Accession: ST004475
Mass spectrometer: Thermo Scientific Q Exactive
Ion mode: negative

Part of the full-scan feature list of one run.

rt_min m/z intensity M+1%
17.60 119.076 9.9e4 -
17.60 155.063 6.7e4 -
17.61 199.061 1.4e4 -
17.63 191.092 1.4e4 -
17.64 278.000 1.8e4 -
17.67 235.954 8.5e4 -
17.67 95.011 4.6e4 -
17.68 196.929 1.6e4 -
17.70 140.964 9.6e4 -
17.70 94.951 4.0e4 -
17.71 155.064 6.8e4 -
17.71 154.941 6.8e4 -
17.71 91.030 1.6e4 -
17.72 119.077 1.6e5 -
17.72 118.994 1.5e5 -
17.72 74.024 3.1e4 -
17.72 104.044 1.8e4 -
17.72 155.046 1.7e4 -
17.72 161.036 1.7e4 -
17.72 102.020 1.7e4 -
17.72 102.028 1.6e4 -
17.72 152.047 1.6e4 -
17.73 173.957 2.9e4 -
17.75 154.940 8.0e4 -
17.75 83.001 2.7e4 -
17.76 119.076 1.4e5 -
17.76 157.006 9.3e4 -
17.76 140.963 8.0e4 -
17.76 123.036 7.4e4 -
17.76 92.034 6.5e4 -
17.76 124.052 5.9e4 -
17.76 92.012 4.3e4 -
17.76 105.019 4.2e4 -
17.76 180.088 3.8e4 -
17.76 119.993 1.8e4 -
17.76 161.063 1.7e4 -
17.78 141.070 9.6e4 -
17.78 155.063 8.0e4 -
17.78 95.010 5.5e4 -
17.78 91.030 2.1e4 -
17.79 121.073 1.0e5 -
17.79 77.015 3.7e4 -
17.79 270.216 1.6e4 -
17.80 96.939 2.8e4 -
17.81 154.941 8.6e4 -
17.81 120.988 7.5e4 -
17.81 153.023 1.7e4 -
17.83 227.005 4.8e4 -
17.83 173.957 3.3e4 -
17.86 174.955 2.2e4 -
17.86 168.981 1.5e4 -
17.87 156.005 1.5e5 -
17.87 136.991 1.1e5 -
17.87 239.129 1.7e4 -
17.87 134.036 1.4e4 -
17.88 141.071 9.5e4 -
17.88 155.064 8.8e4 -
17.88 181.035 2.1e4 -
17.88 167.983 1.9e4 -
17.89 522.322 2.3e4 -
17.90 519.348 7.6e4 35
17.91 91.030 1.8e4 -
17.92 168.103 1.8e4 -
17.92 107.036 1.5e4 -
17.93 200.023 2.1e4 -
17.94 154.947 9.1e4 -
17.95 157.006 9.1e4 -
17.95 173.957 2.5e4 -
17.95 115.015 1.6e4 -
17.96 232.979 4.5e4 -
17.97 76.970 1.5e5 -
17.97 96.977 1.4e5 -
17.97 114.936 1.3e5 -
18.01 91.030 2.3e4 -
18.01 120.057 1.5e4 -
18.03 154.940 7.9e4 -
18.03 94.951 6.1e4 -
18.03 118.976 1.4e4 -
18.04 196.994 4.6e4 -
18.04 336.898 1.5e4 -
18.05 300.968 1.4e4 -
18.05 119.059 1.4e4 -
18.07 114.936 1.4e5 -
18.07 96.985 3.5e4 -
18.08 199.954 1.4e4 -
18.09 402.359 7.4e4 34
18.09 199.009 1.4e4 -
18.10 95.010 6.2e4 -
18.11 123.036 2.1e4 -
18.12 119.077 6.0e4 -
18.14 173.957 2.5e4 -
18.17 163.024 1.4e4 -
18.20 141.071 6.9e4 -
18.20 258.975 2.1e4 -
18.23 140.963 7.6e4 -
18.23 154.940 7.4e4 -
18.23 83.050 1.7e4 -
18.27 173.957 2.0e4 -
18.32 141.071 6.2e4 -
18.32 155.064 5.2e4 -
18.32 119.077 4.0e4 -
18.32 121.073 3.6e4 -
18.32 95.011 3.2e4 -
18.33 83.001 2.9e4 -
18.35 83.001 3.5e4 -
18.36 140.964 7.2e4 -
18.36 154.940 5.9e4 -
18.36 118.994 4.7e4 -
18.36 120.988 3.8e4 -
18.36 340.924 3.7e4 -
18.36 83.050 2.4e4 -
18.37 173.957 1.7e4 -
18.37 85.004 1.5e4 -
18.43 276.932 6.0e4 -
18.43 248.973 5.6e4 -
18.43 112.052 1.6e4 -
18.45 155.064 5.0e4 -
18.45 275.935 1.9e4 -
18.50 302.928 4.2e4 -
18.50 339.928 1.9e4 -
18.52 95.010 4.4e4 -
18.52 343.899 2.2e4 -
18.52 199.061 1.4e4 -
18.53 141.071 6.0e4 -
18.53 94.951 4.3e4 -
18.53 173.957 1.9e4 -
18.53 201.020 1.6e4 -
18.53 288.008 1.5e4 -
18.53 106.987 1.5e4 -
18.54 247.892 1.5e4 -
18.54 229.144 1.4e4 -
18.55 258.921 3.5e4 -
18.55 279.961 2.4e4 -
18.55 254.961 1.7e4 -
18.56 380.905 1.8e4 -
18.56 395.192 1.4e4 -
18.58 301.932 2.3e4 -
18.62 393.213 1.7e4 -
18.62 340.203 1.5e4 -
18.62 421.244 1.4e4 -
18.63 94.951 4.4e4 -
18.63 357.938 1.7e4 -
18.65 359.208 1.4e4 -
18.70 183.037 1.6e4 -
18.70 139.040 1.5e4 -
18.70 233.028 1.4e4 -
18.71 241.965 1.5e4 -
18.72 252.073 1.8e4 -
18.72 159.009 1.6e4 -
18.72 174.955 1.5e4 -
18.73 242.961 3.1e4 -
18.73 164.984 2.3e4 -
18.73 300.205 1.8e4 -
18.73 403.264 1.7e4 -
18.73 163.988 1.5e4 -
18.74 83.050 2.9e4 -
18.74 222.991 1.9e4 -
18.76 83.001 4.1e4 -
18.76 85.004 1.6e4 -
18.77 304.994 1.6e4 -
18.77 227.165 1.4e4 -
18.79 345.156 1.4e4 -
18.80 241.001 2.5e4 -
18.80 199.061 1.4e4 -
18.81 200.023 1.5e4 -
18.82 262.983 1.6e4 -
18.82 289.166 1.6e4 -
18.84 140.963 6.6e4 -
18.84 154.940 4.6e4 -
18.84 83.001 4.3e4 -
18.84 94.951 3.9e4 -
18.84 118.993 3.0e4 -
18.84 389.218 1.6e4 -
18.84 228.205 1.5e4 -
18.84 345.282 1.4e4 -
18.87 403.234 1.6e4 -
18.87 395.192 1.5e4 -
18.87 263.150 1.4e4 -
18.88 403.362 1.4e4 -
18.89 83.001 3.8e4 -
18.89 94.951 3.5e4 -
18.89 83.050 2.8e4 -
18.89 257.240 1.8e4 -
18.90 141.071 6.1e4 -
18.90 265.148 1.6e4 -
18.91 320.896 1.9e4 -
18.91 311.296 1.6e4 -
18.91 321.192 1.4e4 -
18.92 154.941 3.3e4 -
18.92 118.994 2.3e4 -
18.97 270.942 1.5e4 -
18.98 279.233 1.7e4 -
18.98 302.221 1.5e4 -
18.98 94.972 1.4e4 -
19.01 435.202 2.0e4 -
19.02 154.940 4.0e4 -
19.04 119.061 1.9e4 -
19.04 304.994 1.5e4 -
19.04 109.066 1.5e4 -
19.08 140.964 7.0e4 -
